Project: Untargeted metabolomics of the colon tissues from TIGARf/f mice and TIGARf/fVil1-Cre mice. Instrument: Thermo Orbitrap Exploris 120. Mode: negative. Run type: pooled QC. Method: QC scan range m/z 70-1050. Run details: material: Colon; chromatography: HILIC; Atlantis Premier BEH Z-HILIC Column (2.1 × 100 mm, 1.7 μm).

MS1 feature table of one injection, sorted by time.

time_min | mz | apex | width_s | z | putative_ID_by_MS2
0.09 | 85.004 | 7.7e5 | 3 | - |
0.11 | 143.991 | 4.0e5 | 3 | - |
0.13 | 120.032 | 2.3e5 | 3 | - |
0.15 | 116.929 | 3.3e5 | 5 | - |
0.16 | 143.991 | 4.2e5 | 4 | - |
0.20 | 116.929 | 3.3e5 | 2 | - |
0.21 | 143.991 | 4.4e5 | 26 | - |
0.26 | 85.004 | 6.7e5 | 9 | - |
0.35 | 91.022 | 4.5e5 | 3 | - |
0.35 | 473.282 | 1.1e6 | 4 | 1 | C28H42O4P-
0.35 | 281.158 | 6.6e5 | 3 | 1 |
0.35 | 126.905 | 3.6e5 | 10 | - |
0.35 | 865.502 | 2.4e5 | 3 | 1 |
0.36 | 374.244 | 4.2e5 | 4 | - |
0.37 | 517.353 | 3.2e5 | 3 | - |
0.37 | 221.155 | 2.9e5 | 3 | - |
0.38 | 223.028 | 4.8e6 | 4 | - |
0.38 | 239.060 | 8.5e5 | 2 | - |
0.38 | 311.296 | 7.7e5 | 2 | 1 |
0.38 | 309.280 | 7.6e5 | 3 | - |
0.38 | 224.027 | 5.7e5 | 5 | - |
0.38 | 297.047 | 5.0e5 | 4 | - |
0.38 | 225.025 | 4.6e5 | 4 | - |
0.38 | 868.605 | 4.3e5 | 4 | - |
0.38 | 297.280 | 2.2e5 | 4 | - |
0.38 | 305.249 | 5.5e6 | 3 | 1 |
0.38 | 331.264 | 2.7e6 | 2 | 1 |
0.38 | 329.249 | 2.0e6 | 3 | 1 |
0.38 | 89.024 | 8.8e5 | 21 | - |
0.38 | 864.575 | 5.6e5 | 3 | 1 |
0.38 | 368.241 | 5.4e5 | 3 | - |
0.38 | 80.002 | 5.0e5 | 2 | - |
0.38 | 96.020 | 4.2e5 | 3 | - |
0.38 | 373.044 | 3.7e5 | 3 | - |
0.38 | 160.038 | 3.6e5 | 2 | - |
0.38 | 838.559 | 3.1e5 | 4 | 1 |
0.38 | 353.306 | 2.7e5 | 2 | - |
0.38 | 259.243 | 2.2e5 | 3 | - |
0.39 | 283.264 | 6.2e7 | 3 | 1 |
0.39 | 281.249 | 2.2e7 | 3 | 1 |
0.39 | 303.233 | 1.8e7 | 3 | 1 |
0.39 | 327.233 | 5.8e6 | 3 | 1 |
0.39 | 365.267 | 3.9e6 | 3 | 1 |
0.39 | 120.032 | 2.9e6 | 2 | - |
0.39 | 840.575 | 1.9e6 | 3 | 1 |
0.39 | 93.021 | 1.8e6 | 2 | - |
0.39 | 385.235 | 1.3e6 | 2 | 1 |
0.39 | 363.251 | 1.3e6 | 3 | 1 |
0.39 | 307.264 | 9.3e5 | 3 | - |
0.39 | 84.991 | 8.7e5 | 2 | - |
0.39 | 269.248 | 7.8e5 | 4 | 1 |
0.39 | 447.270 | 5.9e5 | 3 | 1 |
0.39 | 145.027 | 5.7e5 | 2 | - |
0.39 | 340.210 | 5.5e5 | 4 | - |
0.39 | 409.235 | 5.1e5 | 2 | - |
0.39 | 325.184 | 4.9e5 | 4 | - |
0.39 | 814.559 | 4.3e5 | 3 | 1 |
0.39 | 844.603 | 4.1e5 | 3 | - |
0.39 | 297.113 | 3.7e5 | 2 | - |
0.39 | 387.251 | 3.7e5 | 3 | - |
0.39 | 381.241 | 3.6e5 | 2 | - |
0.39 | 144.032 | 3.5e5 | 2 | - |
0.39 | 135.043 | 3.1e5 | 3 | - |
0.39 | 339.199 | 2.7e5 | 6 | - |
0.39 | 146.035 | 2.7e5 | 3 | - |
0.39 | 388.210 | 2.6e5 | 4 | - |
0.39 | 589.517 | 2.6e5 | 3 | - |
0.39 | 298.130 | 2.4e5 | 3 | - |
0.39 | 279.233 | 1.8e7 | 3 | 1 |
0.39 | 337.236 | 5.4e6 | 3 | 1 |
0.39 | 202.079 | 4.8e6 | 4 | 1 |
0.39 | 816.576 | 1.4e6 | 4 | 1 | PC 34:2, C42H80NO8P [M+CH3COO]-
0.39 | 842.589 | 1.0e6 | 3 | 1 |
0.39 | 361.235 | 9.7e5 | 3 | 1 |
0.39 | 866.590 | 5.8e5 | 3 | 1 |
0.39 | 209.155 | 4.9e5 | 3 | - |
0.39 | 561.486 | 4.6e5 | 3 | - |
0.39 | 203.074 | 4.4e5 | 3 | - |
0.39 | 353.209 | 3.5e5 | 3 | - |
0.39 | 533.455 | 3.4e5 | 2 | - |
0.39 | 311.168 | 3.4e5 | 3 | - |
0.39 | 265.148 | 3.3e5 | 2 | - |
0.39 | 559.470 | 2.9e5 | 3 | - |
0.39 | 267.233 | 2.7e5 | 3 | - |
0.39 | 325.275 | 2.3e5 | 3 | - |
0.40 | 255.233 | 8.3e7 | 4 | 1 |
0.40 | 253.217 | 3.1e6 | 4 | 1 |
0.40 | 203.087 | 2.9e6 | 3 | - |
0.40 | 165.041 | 1.4e6 | 3 | - |
0.40 | 201.071 | 1.4e6 | 3 | - |
0.40 | 112.052 | 9.6e5 | 10 | - | C4H6N3O-
0.40 | 277.217 | 8.9e5 | 3 | 1 |
0.40 | 818.589 | 6.3e5 | 4 | 1 |
0.40 | 419.239 | 5.9e5 | 4 | 1 |
0.40 | 301.217 | 4.9e5 | 3 | - |
0.40 | 88.040 | 4.3e5 | 12 | - |
0.40 | 790.560 | 4.0e5 | 3 | 1 |
0.40 | 225.008 | 2.5e5 | 3 | - |
0.41 | 299.026 | 1.5e6 | 2 | - |
0.41 | 149.010 | 5.8e5 | 3 | - |
